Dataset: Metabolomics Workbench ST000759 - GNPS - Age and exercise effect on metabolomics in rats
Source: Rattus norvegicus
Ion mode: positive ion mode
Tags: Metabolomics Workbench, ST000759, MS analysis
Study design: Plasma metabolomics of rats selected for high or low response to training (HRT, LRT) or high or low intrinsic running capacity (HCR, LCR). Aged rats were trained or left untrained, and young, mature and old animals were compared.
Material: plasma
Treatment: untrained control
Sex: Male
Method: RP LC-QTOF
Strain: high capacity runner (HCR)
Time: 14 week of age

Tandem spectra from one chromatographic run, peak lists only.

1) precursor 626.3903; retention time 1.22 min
|| Product m/z || rel_int ||
|| 568.3384 || 999 ||
|| 626.3890 || 126 ||
|| 184.0733 || 88 ||
|| 550.3284 || 49 ||

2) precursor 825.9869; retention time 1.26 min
|| Product m/z || rel_int ||
|| 566.3196 || 999 ||
|| 542.3207 || 584 ||
|| 825.9849 || 551 ||
|| 507.2474 || 258 ||
|| 483.2466 || 147 ||
|| 590.3255 || 111 ||
|| 104.1081 || 40 ||
|| 531.2404 || 33 ||
|| 722.2823 || 31 ||

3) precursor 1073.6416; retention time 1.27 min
|| Product m/z || rel_int ||
|| 1073.6489 || 999 ||
|| 1061.6569 || 544 ||
|| 542.3183 || 323 ||
|| 566.3207 || 139 ||
|| 544.3398 || 69 ||
|| 483.2494 || 52 ||
|| 1063.6616 || 43 ||
|| 520.3428 || 43 ||
|| 558.2996 || 27 ||
|| 582.3029 || 22 ||
|| 507.2518 || 18 ||

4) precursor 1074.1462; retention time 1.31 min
|| Product m/z || rel_int ||
|| 1074.1555 || 999 ||
|| 1062.6573 || 423 ||
|| 542.3223 || 362 ||
|| 1061.6532 || 295 ||
|| 566.3207 || 147 ||
|| 543.3248 || 127 ||
|| 483.2478 || 73 ||
|| 544.3381 || 30 ||
|| 1063.6589 || 30 ||
|| 520.3378 || 29 ||
|| 567.3213 || 29 ||
|| 484.2462 || 22 ||
|| 558.3001 || 22 ||
|| 1069.6689 || 17 ||
|| 507.2437 || 16 ||
|| 1063.6934 || 16 ||
|| 1039.6638 || 15 ||
|| 545.3536 || 13 ||

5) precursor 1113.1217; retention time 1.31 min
|| Product m/z || rel_int ||
|| 1113.1346 || 999 ||
|| 542.3240 || 189 ||
|| 566.3225 || 119 ||
|| 1082.1304 || 108 ||
|| 567.3216 || 67 ||
|| 1061.6713 || 52 ||
|| 543.3185 || 48 ||
|| 544.3422 || 37 ||
|| 569.3322 || 35 ||
|| 558.3074 || 32 ||
|| 568.3271 || 31 ||
|| 104.1068 || 31 ||
|| 1086.6774 || 28 ||
|| 507.2568 || 25 ||
|| 593.3423 || 24 ||
|| 483.2424 || 23 ||
|| 1087.6708 || 23 ||
|| 559.3051 || 22 ||

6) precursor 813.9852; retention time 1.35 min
|| Product m/z || rel_int ||
|| 542.3199 || 999 ||
|| 566.3188 || 472 ||
|| 813.9866 || 375 ||
|| 483.2434 || 151 ||
|| 507.2440 || 133 ||
|| 483.2672 || 40 ||
|| 520.3372 || 33 ||
|| 104.1088 || 33 ||
|| 582.2832 || 31 ||
|| 567.3453 || 31 ||

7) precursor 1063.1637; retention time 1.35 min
|| Product m/z || rel_int ||
|| 1063.1560 || 999 ||
|| 542.3193 || 56 ||
|| 520.3387 || 50 ||
|| 543.3224 || 39 ||
|| 544.3418 || 38 ||
|| 1061.6542 || 35 ||
|| 1040.6776 || 31 ||
|| 1039.6755 || 30 ||
|| 483.2492 || 22 ||
|| 484.2542 || 10 ||
|| 566.3197 || 8 ||
|| 521.3444 || 7 ||
|| 519.3248 || 7 ||
|| 502.3175 || 7 ||
|| 518.3232 || 7 ||
|| 104.1054 || 7 ||
|| 184.0748 || 6 ||
|| 502.3412 || 5 ||

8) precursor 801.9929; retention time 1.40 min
|| Product m/z || rel_int ||
|| 542.3231 || 999 ||
|| 801.9825 || 593 ||
|| 518.3209 || 243 ||
|| 566.3207 || 231 ||
|| 483.2498 || 210 ||
|| 459.2490 || 74 ||
|| 507.2455 || 72 ||
|| 573.2603 || 40 ||
|| 104.1087 || 39 ||
|| 520.3461 || 36 ||
|| 543.3177 || 36 ||

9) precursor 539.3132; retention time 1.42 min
|| Product m/z || rel_int ||
|| 539.3087 || 999 ||
|| 509.7794 || 90 ||
|| 104.1089 || 77 ||
|| 391.1384 || 77 ||
|| 479.1879 || 46 ||
|| 240.1033 || 43 ||
|| 518.3201 || 37 ||
|| 537.6354 || 30 ||
|| 478.3293 || 28 ||
|| 502.3260 || 28 ||
|| 184.0711 || 26 ||
|| 343.2079 || 24 ||
|| 313.2692 || 23 ||
|| 521.3467 || 22 ||
|| 194.0367 || 18 ||
|| 504.4236 || 15 ||
|| 163.0208 || 8 ||
|| 502.2498 || 7 ||

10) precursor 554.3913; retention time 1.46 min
|| Product m/z || rel_int ||
|| 496.3390 || 999 ||
|| 184.0723 || 218 ||
|| 554.3934 || 141 ||
|| 478.3277 || 78 ||

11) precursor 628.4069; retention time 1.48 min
|| Product m/z || rel_int ||
|| 570.3547 || 999 ||
|| 497.3445 || 242 ||
|| 628.4072 || 229 ||
|| 496.3369 || 188 ||
|| 184.0720 || 137 ||
|| 552.3450 || 85 ||
|| 592.2540 || 44 ||

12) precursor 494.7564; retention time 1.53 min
|| Product m/z || rel_int ||
|| 184.0784 || 999 ||
|| 478.3232 || 416 ||
|| 476.3158 || 415 ||
|| 464.2533 || 410 ||
|| 229.0009 || 395 ||
|| 375.1714 || 368 ||
|| 88.1208 || 357 ||
|| 124.9998 || 213 ||
|| 88.1101 || 178 ||
|| 166.0586 || 122 ||
|| 435.1684 || 99 ||
|| 431.1792 || 99 ||
|| 403.2558 || 95 ||
|| 379.1143 || 93 ||

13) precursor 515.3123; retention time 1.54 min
|| Product m/z || rel_int ||
|| 515.3118 || 999 ||
|| 478.3270 || 125 ||
|| 104.1075 || 73 ||
|| 485.7780 || 50 ||
|| 431.1849 || 37 ||
|| 313.2731 || 33 ||
|| 478.2572 || 26 ||
|| 162.9459 || 14 ||
|| 419.1898 || 14 ||
|| 496.3412 || 13 ||
|| 419.2551 || 12 ||
|| 184.0737 || 11 ||
|| 240.0950 || 10 ||
|| 295.1913 || 10 ||
|| 86.0979 || 10 ||
|| 475.2147 || 9 ||
|| 433.1970 || 9 ||
|| 316.9480 || 9 ||

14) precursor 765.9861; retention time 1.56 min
|| Product m/z || rel_int ||
|| 518.3206 || 999 ||
|| 459.2474 || 290 ||
|| 765.9825 || 230 ||

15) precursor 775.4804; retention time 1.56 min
|| Product m/z || rel_int ||
|| 775.4837 || 999 ||
|| 535.2972 || 308 ||
|| 534.3026 || 235 ||
|| 518.3277 || 221 ||
|| 536.3006 || 209 ||
|| 496.3549 || 113 ||
|| 520.3198 || 103 ||
|| 537.2971 || 96 ||
|| 104.1088 || 87 ||
|| 497.3437 || 85 ||
|| 546.3398 || 81 ||
|| 520.3305 || 79 ||
|| 616.2036 || 69 ||
|| 519.3159 || 63 ||
|| 496.3421 || 46 ||
|| 461.2672 || 15 ||
|| 459.2505 || 15 ||

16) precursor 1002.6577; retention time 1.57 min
|| Product m/z || rel_int ||
|| 1002.6551 || 999 ||
|| 991.6696 || 315 ||
|| 496.3371 || 87 ||
|| 518.3208 || 52 ||
|| 754.9913 || 15 ||
|| 510.3554 || 12 ||
|| 478.3281 || 12 ||

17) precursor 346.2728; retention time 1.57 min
|| Product m/z || rel_int ||
|| 346.2748 || 999 ||
|| 329.0061 || 265 ||
|| 98.9845 || 103 ||
|| 174.9937 || 74 ||
|| 252.9940 || 53 ||
|| 176.9861 || 41 ||
|| 221.1502 || 30 ||
|| 251.0127 || 21 ||
|| 293.2255 || 19 ||
|| 159.1145 || 15 ||
|| 264.1776 || 14 ||
|| 259.1707 || 14 ||
|| 329.1013 || 12 ||
|| 329.1986 || 12 ||
|| 328.2134 || 12 ||
|| 81.0719 || 12 ||
|| 175.1501 || 12 ||
|| 105.0693 || 10 ||

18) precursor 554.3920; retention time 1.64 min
|| Product m/z || rel_int ||
|| 496.3387 || 999 ||
|| 554.3926 || 138 ||
|| 184.0734 || 131 ||
|| 478.3287 || 78 ||

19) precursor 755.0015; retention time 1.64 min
|| Product m/z || rel_int ||
|| 518.3210 || 999 ||
|| 496.3389 || 818 ||
|| 459.2479 || 246 ||
|| 184.0731 || 79 ||
|| 478.3279 || 58 ||
|| 104.1087 || 46 ||
|| 522.3568 || 38 ||

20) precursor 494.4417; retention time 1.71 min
|| Product m/z || rel_int ||
|| 494.4431 || 999 ||
|| 88.1122 || 519 ||
|| 477.2150 || 91 ||
|| 435.1661 || 71 ||
|| 477.2993 || 67 ||
|| 184.0746 || 58 ||
|| 229.0021 || 28 ||
|| 452.1717 || 23 ||
|| 104.1102 || 22 ||
|| 379.1131 || 17 ||
|| 364.1765 || 17 ||

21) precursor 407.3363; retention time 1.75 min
|| Product m/z || rel_int ||
|| 407.3389 || 999 ||
|| 239.1458 || 667 ||
|| 347.1827 || 362 ||
|| 325.2191 || 328 ||
|| 88.1121 || 323 ||
|| 319.2035 || 232 ||
|| 325.2032 || 212 ||
|| 149.0188 || 203 ||
|| 349.1838 || 198 ||
|| 133.0860 || 197 ||
|| 89.0622 || 138 ||
|| 155.0077 || 132 ||
|| 389.3550 || 131 ||
|| 347.2020 || 124 ||
|| 324.1822 || 96 ||
|| 347.1573 || 49 ||
|| 89.1242 || 38 ||
|| 151.1010 || 33 ||

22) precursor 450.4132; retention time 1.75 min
|| Product m/z || rel_int ||
|| 450.4143 || 999 ||
|| 88.1136 || 627 ||
|| 433.1568 || 130 ||
|| 433.2141 || 21 ||
|| 59.0622 || 20 ||

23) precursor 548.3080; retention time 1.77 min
|| Product m/z || rel_int ||
|| 184.0735 || 999 ||
|| 489.2403 || 371 ||
|| 530.3608 || 160 ||
|| 488.2089 || 60 ||
|| 104.1066 || 55 ||
|| 531.2781 || 50 ||
|| 124.9994 || 43 ||
|| 531.1956 || 41 ||
|| 162.9586 || 31 ||

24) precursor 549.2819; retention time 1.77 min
|| Product m/z || rel_int ||
|| 184.0739 || 999 ||
|| 59.0632 || 621 ||
|| 490.2427 || 302 ||
|| 185.0776 || 207 ||
|| 531.3643 || 144 ||
|| 435.1732 || 141 ||
|| 437.1909 || 114 ||
|| 532.2755 || 87 ||
|| 124.9994 || 75 ||
|| 104.1098 || 73 ||
|| 505.3370 || 65 ||
|| 229.0014 || 50 ||
|| 489.3444 || 50 ||
|| 504.3637 || 44 ||
|| 86.0987 || 37 ||
|| 532.3533 || 35 ||

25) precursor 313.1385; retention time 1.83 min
|| Product m/z || rel_int ||
|| 149.0237 || 999 ||
|| 91.0555 || 704 ||
|| 235.1479 || 500 ||
|| 220.1257 || 433 ||
|| 205.0852 || 264 ||
|| 268.2640 || 82 ||
|| 296.1563 || 77 ||
|| 205.1024 || 74 ||
|| 239.0660 || 69 ||
|| 121.0283 || 59 ||
|| 190.0818 || 58 ||

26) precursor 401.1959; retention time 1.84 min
|| Product m/z || rel_int ||
|| 401.1956 || 999 ||
|| 341.1871 || 104 ||
|| 281.1838 || 34 ||
|| 341.1064 || 19 ||
|| 301.1602 || 11 ||
|| 341.0859 || 10 ||
|| 359.1765 || 7 ||
|| 312.2971 || 7 ||
|| 261.0775 || 6 ||
|| 256.2741 || 6 ||
|| 59.0612 || 6 ||

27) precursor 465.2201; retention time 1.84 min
|| Product m/z || rel_int ||
|| 235.1480 || 999 ||
|| 331.1443 || 563 ||
|| 220.1251 || 333 ||
|| 465.2177 || 320 ||
|| 237.1628 || 269 ||
|| 313.1372 || 121 ||
|| 281.1071 || 107 ||
|| 259.0135 || 92 ||
|| 223.1481 || 90 ||
|| 197.0712 || 86 ||
|| 119.0852 || 82 ||
|| 225.0648 || 60 ||
|| 131.0868 || 43 ||
|| 213.0481 || 36 ||
|| 409.1164 || 34 ||

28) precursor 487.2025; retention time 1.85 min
|| Product m/z || rel_int ||
|| 487.1996 || 999 ||
|| 219.0546 || 104 ||
|| 353.1269 || 56 ||
|| 470.2693 || 8 ||
|| 157.0606 || 8 ||
|| 275.1377 || 6 ||

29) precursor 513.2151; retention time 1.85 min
|| Product m/z || rel_int ||
|| 457.1519 || 999 ||
|| 513.2131 || 411 ||
|| 184.0742 || 39 ||

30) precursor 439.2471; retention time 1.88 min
|| Product m/z || rel_int ||
|| 319.1945 || 999 ||
|| 439.2471 || 456 ||
|| 379.2162 || 164 ||
|| 263.1279 || 46 ||
|| 135.0804 || 36 ||
|| 207.1013 || 33 ||

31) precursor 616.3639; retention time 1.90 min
|| Product m/z || rel_int ||
|| 616.3635 || 999 ||
|| 417.2596 || 794 ||
|| 416.2569 || 650 ||
|| 415.2545 || 293 ||
|| 133.0861 || 272 ||
|| 599.4651 || 267 ||
|| 517.2523 || 166 ||
|| 177.1117 || 137 ||
|| 89.0613 || 125 ||
|| 134.0893 || 97 ||
|| 178.1163 || 72 ||
|| 557.1652 || 71 ||
|| 100.1129 || 63 ||
|| 451.2180 || 52 ||
|| 135.0921 || 47 ||
|| 119.0874 || 38 ||
|| 221.1383 || 36 ||
|| 373.2349 || 34 ||

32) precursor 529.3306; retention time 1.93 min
|| Product m/z || rel_int ||
|| 529.3273 || 999 ||
|| 492.3426 || 117 ||
|| 329.2069 || 77 ||
|| 104.1084 || 76 ||
|| 499.7916 || 68 ||
|| 473.1258 || 64 ||
|| 330.2122 || 57 ||
|| 327.2904 || 39 ||
|| 433.2046 || 33 ||
|| 512.4120 || 32 ||
|| 133.0881 || 25 ||
|| 328.1990 || 25 ||
|| 492.2726 || 23 ||
|| 162.9451 || 21 ||
|| 470.2827 || 19 ||
|| 445.2067 || 18 ||
|| 240.0982 || 17 ||
|| 89.0613 || 14 ||

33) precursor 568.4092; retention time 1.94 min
|| Product m/z || rel_int ||
|| 510.3552 || 999 ||
|| 568.4070 || 157 ||
|| 184.0734 || 136 ||
|| 492.3444 || 74 ||

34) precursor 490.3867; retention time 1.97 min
|| Product m/z || rel_int ||
|| 490.3857 || 999 ||
|| 434.1555 || 826 ||
|| 378.0941 || 809 ||
|| 377.0911 || 484 ||
|| 100.1133 || 407 ||
|| 322.0335 || 296 ||
|| 321.0262 || 285 ||
|| 447.2430 || 187 ||
|| 455.3338 || 170 ||
|| 433.1486 || 109 ||
|| 147.0199 || 109 ||
|| 175.0124 || 52 ||
|| 336.1830 || 51 ||
|| 244.9895 || 51 ||
|| 391.3012 || 46 ||
|| 148.0278 || 42 ||
|| 429.2307 || 38 ||

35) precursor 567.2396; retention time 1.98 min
|| Product m/z || rel_int ||
|| 567.2383 || 999 ||
|| 509.3777 || 146 ||
|| 59.0630 || 116 ||
|| 507.2485 || 75 ||
|| 465.1750 || 32 ||
|| 450.2853 || 31 ||
|| 466.1866 || 28 ||
|| 104.1092 || 26 ||
|| 532.3481 || 26 ||
|| 510.3510 || 25 ||
|| 508.2711 || 25 ||
|| 508.3720 || 25 ||
|| 480.3423 || 24 ||
|| 447.2708 || 24 ||
|| 435.1615 || 23 ||
|| 508.2488 || 17 ||
|| 473.2545 || 12 ||
|| 105.1049 || 11 ||

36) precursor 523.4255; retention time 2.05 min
|| Product m/z || rel_int ||
|| 184.0740 || 999 ||
|| 523.4308 || 729 ||
|| 505.3510 || 513 ||
|| 450.1632 || 263 ||
|| 185.0793 || 234 ||
|| 104.1090 || 212 ||
|| 102.1282 || 153 ||
|| 449.1614 || 93 ||
|| 59.0640 || 86 ||
|| 125.0013 || 78 ||
|| 521.6859 || 63 ||
|| 340.2977 || 61 ||
|| 467.1841 || 60 ||
|| 166.0582 || 53 ||
|| 258.1064 || 53 ||
|| 476.3010 || 48 ||
|| 467.1444 || 48 ||
|| 466.1870 || 48 ||

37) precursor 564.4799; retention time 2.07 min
|| Product m/z || rel_int ||
|| 564.4829 || 999 ||
|| 547.2702 || 355 ||
|| 505.2567 || 167 ||
|| 413.1983 || 122 ||
|| 100.1138 || 106 ||
|| 119.0875 || 98 ||
|| 504.2573 || 93 ||
|| 133.0647 || 89 ||
|| 279.1251 || 43 ||
|| 547.4203 || 34 ||
|| 506.3634 || 33 ||
|| 346.1759 || 27 ||
|| 341.3043 || 27 ||
|| 76.0764 || 25 ||
|| 444.1247 || 25 ||
|| 164.9530 || 24 ||
|| 283.1712 || 23 ||
|| 465.3859 || 22 ||

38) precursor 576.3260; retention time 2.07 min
|| Product m/z || rel_int ||
|| 576.3270 || 999 ||
|| 531.2750 || 740 ||
|| 88.1135 || 341 ||
|| 119.0863 || 318 ||
|| 263.1285 || 136 ||
|| 397.2014 || 134 ||
|| 133.0651 || 75 ||
|| 411.1805 || 71 ||
|| 307.1179 || 46 ||

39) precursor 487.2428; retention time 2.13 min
|| Product m/z || rel_int ||
|| 487.2372 || 999 ||
|| 235.1090 || 227 ||
|| 281.0675 || 156 ||
|| 217.0992 || 110 ||
|| 341.3040 || 37 ||
|| 151.0552 || 30 ||
|| 146.9810 || 19 ||
|| 469.2223 || 14 ||
|| 427.2873 || 13 ||
|| 179.0065 || 13 ||
|| 151.0469 || 10 ||
|| 149.0353 || 10 ||
|| 133.0389 || 10 ||
|| 485.7078 || 9 ||
|| 197.0114 || 9 ||

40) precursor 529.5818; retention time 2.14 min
|| Product m/z || rel_int ||
|| 470.3012 || 999 ||
|| 341.3067 || 516 ||
|| 346.3155 || 283 ||
|| 499.7780 || 183 ||
|| 240.0920 || 105 ||
|| 285.2860 || 92 ||
|| 478.3358 || 79 ||
|| 469.2797 || 79 ||
|| 431.1808 || 75 ||
|| 328.2123 || 66 ||
|| 476.4315 || 59 ||
|| 104.1061 || 59 ||
|| 409.2757 || 55 ||
|| 506.3500 || 41 ||
|| 184.0710 || 37 ||
|| 86.0966 || 34 ||
|| 131.0506 || 31 ||
|| 130.0074 || 30 ||

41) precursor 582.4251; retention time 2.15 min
|| Product m/z || rel_int ||
|| 524.3717 || 999 ||
|| 184.0734 || 308 ||
|| 582.4254 || 178 ||
|| 506.3625 || 38 ||

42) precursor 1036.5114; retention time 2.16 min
|| Product m/z || rel_int ||
|| 531.2751 || 999 ||
|| 1036.5112 || 484 ||
|| 548.3010 || 441 ||
|| 397.2018 || 55 ||
|| 547.2729 || 44 ||
|| 411.1828 || 36 ||
|| 119.0860 || 35 ||
|| 547.3584 || 34 ||

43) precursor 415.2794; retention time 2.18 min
|| Product m/z || rel_int ||
|| 295.1950 || 999 ||
|| 415.2827 || 292 ||
|| 355.2161 || 201 ||

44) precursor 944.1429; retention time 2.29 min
|| Product m/z || rel_int ||
|| 944.1310 || 999 ||
|| 546.3507 || 596 ||
|| 487.2808 || 129 ||
|| 104.1083 || 104 ||
|| 816.0239 || 100 ||
|| 816.0026 || 51 ||
|| 803.0073 || 47 ||
|| 901.4762 || 39 ||
|| 553.2542 || 39 ||
|| 562.3137 || 36 ||
|| 913.0596 || 33 ||
|| 884.3126 || 33 ||
|| 781.2192 || 23 ||
|| 487.2654 || 18 ||

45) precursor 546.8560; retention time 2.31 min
|| Product m/z || rel_int ||
|| 487.2798 || 999 ||
|| 488.2843 || 99 ||
|| 104.1073 || 98 ||
|| 341.3069 || 87 ||
|| 146.9820 || 45 ||

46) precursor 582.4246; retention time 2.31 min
|| Product m/z || rel_int ||
|| 524.3703 || 999 ||
|| 582.4236 || 141 ||
|| 184.0736 || 114 ||
|| 506.3607 || 84 ||

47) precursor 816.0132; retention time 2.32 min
|| Product m/z || rel_int ||
|| 562.3241 || 999 ||
|| 546.3467 || 463 ||
|| 816.0200 || 399 ||
|| 503.2552 || 147 ||
|| 487.2825 || 120 ||
|| 104.1083 || 42 ||

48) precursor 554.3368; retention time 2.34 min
|| Product m/z || rel_int ||
|| 537.1923 || 999 ||
|| 377.0896 || 660 ||
|| 554.3318 || 482 ||
|| 433.1561 || 344 ||
|| 321.0281 || 340 ||
|| 546.3566 || 179 ||
|| 496.3418 || 162 ||
|| 481.1309 || 134 ||
|| 147.0195 || 87 ||
|| 104.1062 || 76 ||
|| 184.0713 || 71 ||
|| 503.2584 || 62 ||
|| 241.0618 || 58 ||
|| 327.1987 || 41 ||
|| 487.2882 || 40 ||

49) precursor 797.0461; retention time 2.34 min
|| Product m/z || rel_int ||
|| 546.3533 || 999 ||
|| 524.3721 || 751 ||
|| 797.0385 || 323 ||
|| 487.2814 || 147 ||
|| 184.0727 || 49 ||
|| 506.3618 || 40 ||
|| 104.1069 || 32 ||

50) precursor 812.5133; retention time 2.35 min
|| Product m/z || rel_int ||
|| 812.5103 || 999 ||
|| 524.3755 || 143 ||
|| 530.3774 || 113 ||
|| 506.3623 || 43 ||
|| 546.3495 || 41 ||
|| 184.0733 || 30 ||
|| 104.1058 || 28 ||
|| 577.2961 || 19 ||
|| 809.9392 || 13 ||
|| 657.2510 || 11 ||
|| 547.3544 || 11 ||
|| 548.3655 || 9 ||
|| 529.3786 || 8 ||
|| 760.3569 || 8 ||
|| 417.0192 || 6 ||
|| 341.2950 || 6 ||
|| 525.3672 || 5 ||

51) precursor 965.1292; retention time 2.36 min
|| Product m/z || rel_int ||
|| 965.1343 || 999 ||
|| 824.0058 || 989 ||
|| 562.3297 || 546 ||
|| 546.3550 || 469 ||
|| 823.5073 || 223 ||
|| 547.3580 || 215 ||
|| 503.2459 || 107 ||
|| 816.3873 || 83 ||
|| 824.5160 || 64 ||
|| 487.2773 || 50 ||
|| 487.2944 || 48 ||
|| 104.1068 || 39 ||

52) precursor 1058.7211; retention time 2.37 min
|| Product m/z || rel_int ||
|| 1058.7197 || 999 ||
|| 1047.7345 || 538 ||
|| 524.3720 || 122 ||
|| 546.3541 || 64 ||

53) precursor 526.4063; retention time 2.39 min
|| Product m/z || rel_int ||
|| 184.0737 || 999 ||
|| 508.3680 || 800 ||
|| 185.0767 || 475 ||
|| 186.0781 || 352 ||
|| 104.1078 || 254 ||
|| 105.1113 || 100 ||
|| 343.3121 || 67 ||
|| 124.9999 || 64 ||
|| 524.7022 || 55 ||
|| 86.0977 || 50 ||
|| 449.2928 || 35 ||
|| 506.3626 || 33 ||

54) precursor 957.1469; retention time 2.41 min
|| Product m/z || rel_int ||
|| 957.1436 || 999 ||
|| 546.3530 || 443 ||
|| 816.0152 || 189 ||
|| 487.2799 || 70 ||
|| 104.1070 || 51 ||
|| 562.3278 || 18 ||
|| 786.4736 || 18 ||
|| 937.5311 || 18 ||
|| 816.5217 || 17 ||
|| 901.4409 || 14 ||

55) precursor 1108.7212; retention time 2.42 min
|| Product m/z || rel_int ||
|| 546.3531 || 999 ||
|| 1077.6982 || 567 ||
|| 543.3410 || 508 ||
|| 524.3790 || 280 ||
|| 547.3557 || 273 ||
|| 1070.6992 || 202 ||
|| 826.0042 || 200 ||
|| 104.1071 || 187 ||
|| 1069.7294 || 177 ||
|| 562.3341 || 158 ||
|| 542.3300 || 144 ||
|| 525.3698 || 135 ||
|| 982.5962 || 127 ||
|| 564.3340 || 126 ||
|| 826.5164 || 122 ||
|| 826.0224 || 116 ||
|| 487.2877 || 100 ||
|| 1049.7505 || 97 ||

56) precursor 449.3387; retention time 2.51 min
|| Product m/z || rel_int ||
|| 449.3387 || 999 ||
|| 59.0622 || 956 ||
|| 389.2350 || 40 ||
|| 403.3611 || 33 ||

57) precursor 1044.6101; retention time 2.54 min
|| Product m/z || rel_int ||
|| 637.3049 || 999 ||
|| 654.3327 || 420 ||
|| 1044.6134 || 211 ||
|| 581.2419 || 98 ||
|| 408.3676 || 73 ||
|| 391.2855 || 68 ||
|| 391.3423 || 39 ||

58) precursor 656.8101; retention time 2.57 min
|| Product m/z || rel_int ||
|| 639.3112 || 999 ||
|| 637.3060 || 867 ||
|| 583.2481 || 381 ||
|| 581.2421 || 352 ||
|| 656.8069 || 317 ||
|| 654.3323 || 118 ||
|| 582.2440 || 110 ||
|| 527.1844 || 96 ||
|| 525.1791 || 63 ||
|| 640.3133 || 60 ||
|| 648.2964 || 35 ||
|| 638.3105 || 35 ||
|| 526.1829 || 33 ||

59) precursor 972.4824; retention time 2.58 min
|| Product m/z || rel_int ||
|| 637.3047 || 999 ||
|| 654.3322 || 333 ||
|| 972.4804 || 258 ||
|| 581.2414 || 169 ||
|| 638.3109 || 30 ||

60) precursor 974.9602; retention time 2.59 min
|| Product m/z || rel_int ||
|| 637.3033 || 999 ||
|| 974.9553 || 854 ||
|| 659.2849 || 733 ||
|| 654.3273 || 219 ||
|| 581.2388 || 127 ||
|| 638.3026 || 100 ||
|| 639.3114 || 68 ||
|| 966.4430 || 52 ||
|| 640.3132 || 32 ||

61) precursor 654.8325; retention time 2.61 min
|| Product m/z || rel_int ||
|| 637.3044 || 999 ||
|| 581.2429 || 572 ||
|| 638.3101 || 456 ||
|| 525.1805 || 175 ||
|| 582.2479 || 142 ||
|| 337.0244 || 57 ||
|| 393.0867 || 50 ||
|| 654.8318 || 37 ||
|| 469.1182 || 34 ||
|| 526.1844 || 31 ||

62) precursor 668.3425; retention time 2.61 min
|| Product m/z || rel_int ||
|| 637.3079 || 999 ||
|| 581.2419 || 405 ||
|| 668.3483 || 279 ||
|| 654.3295 || 180 ||
|| 660.2907 || 85 ||
|| 525.1829 || 82 ||
|| 659.2937 || 76 ||
|| 659.2675 || 36 ||
|| 337.0325 || 30 ||

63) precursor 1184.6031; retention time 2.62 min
|| Product m/z || rel_int ||
|| 531.2746 || 999 ||
|| 1184.6008 || 454 ||
|| 637.3067 || 109 ||
|| 548.3011 || 103 ||
|| 397.2007 || 54 ||
|| 654.3293 || 45 ||

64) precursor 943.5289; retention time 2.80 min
|| Product m/z || rel_int ||
|| 553.2543 || 999 ||
|| 943.5289 || 416 ||
|| 413.2666 || 145 ||

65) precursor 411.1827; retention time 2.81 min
|| Product m/z || rel_int ||
|| 411.1789 || 999 ||
|| 133.0668 || 504 ||
|| 393.3614 || 231 ||
|| 151.0260 || 158 ||
|| 350.9857 || 156 ||
|| 239.1565 || 103 ||
|| 59.0630 || 102 ||
|| 149.0242 || 61 ||
|| 272.8828 || 55 ||
|| 324.1901 || 45 ||
|| 84.0856 || 15 ||

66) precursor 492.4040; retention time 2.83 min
|| Product m/z || rel_int ||
|| 102.1281 || 999 ||
|| 492.4019 || 524 ||
|| 433.2713 || 146 ||
|| 475.2966 || 88 ||
|| 363.1699 || 79 ||
|| 163.0141 || 51 ||
|| 419.2346 || 48 ||
|| 86.0973 || 35 ||
|| 100.1128 || 31 ||

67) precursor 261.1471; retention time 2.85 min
|| Product m/z || rel_int ||
|| 98.9764 || 999 ||
|| 242.9632 || 381 ||
|| 141.0016 || 377 ||
|| 141.0457 || 354 ||
|| 99.9809 || 339 ||
|| 220.0981 || 242 ||
|| 139.9992 || 241 ||
|| 201.0637 || 239 ||
|| 244.1417 || 229 ||
|| 219.0920 || 193 ||
|| 159.0350 || 185 ||
|| 157.0085 || 163 ||
|| 139.0028 || 144 ||
|| 160.0374 || 127 ||
|| 159.1141 || 116 ||
|| 200.9647 || 115 ||
|| 201.1268 || 115 ||
|| 159.0015 || 103 ||

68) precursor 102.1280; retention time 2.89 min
|| Product m/z || rel_int ||
|| 102.1295 || 999 ||
|| 60.0477 || 476 ||
|| 60.0846 || 315 ||
|| 58.0682 || 16 ||

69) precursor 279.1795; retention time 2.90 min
|| Product m/z || rel_int ||
|| 98.9762 || 999 ||
|| 159.0329 || 787 ||
|| 149.0229 || 383 ||
|| 158.9957 || 300 ||
|| 201.0463 || 227 ||
|| 219.0541 || 197 ||
|| 219.0902 || 192 ||
|| 88.1128 || 94 ||
|| 219.0162 || 34 ||
|| 205.0826 || 33 ||

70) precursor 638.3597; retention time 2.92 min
|| Product m/z || rel_int ||
|| 638.3592 || 999 ||
|| 582.2440 || 102 ||
|| 100.1127 || 96 ||
|| 539.2518 || 90 ||
|| 553.2576 || 45 ||
|| 526.1804 || 37 ||
|| 621.3073 || 26 ||
|| 581.2352 || 26 ||
|| 393.0917 || 20 ||
|| 159.0812 || 18 ||
|| 470.1192 || 11 ||
|| 578.1713 || 10 ||
|| 55.0587 || 10 ||
|| 337.0300 || 9 ||
|| 483.2090 || 9 ||
|| 253.1207 || 9 ||
|| 576.3231 || 8 ||
|| 582.2051 || 7 ||

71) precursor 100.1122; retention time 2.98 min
|| Product m/z || rel_int ||
|| 55.0572 || 999 ||
|| 100.1141 || 913 ||
|| 83.0876 || 775 ||

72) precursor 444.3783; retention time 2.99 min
|| Product m/z || rel_int ||
|| 444.3838 || 999 ||
|| 324.2280 || 816 ||
|| 59.0631 || 351 ||
|| 310.2137 || 220 ||
|| 323.2269 || 204 ||
|| 384.2470 || 126 ||
|| 309.2054 || 70 ||
|| 409.3764 || 65 ||
|| 427.3039 || 41 ||
|| 100.1107 || 34 ||
|| 323.2443 || 29 ||
|| 427.2813 || 25 ||
|| 427.3834 || 25 ||

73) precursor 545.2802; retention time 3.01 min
|| Product m/z || rel_int ||
|| 435.1693 || 999 ||
|| 545.2803 || 475 ||
|| 229.0018 || 342 ||
|| 183.0412 || 159 ||
|| 379.1075 || 128 ||
|| 165.0317 || 34 ||

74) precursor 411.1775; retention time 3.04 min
|| Product m/z || rel_int ||
|| 351.3103 || 999 ||
|| 329.2446 || 379 ||
|| 411.1824 || 235 ||
|| 133.0670 || 92 ||
|| 149.0246 || 56 ||
|| 324.2344 || 55 ||
|| 282.1779 || 48 ||
|| 393.2698 || 45 ||
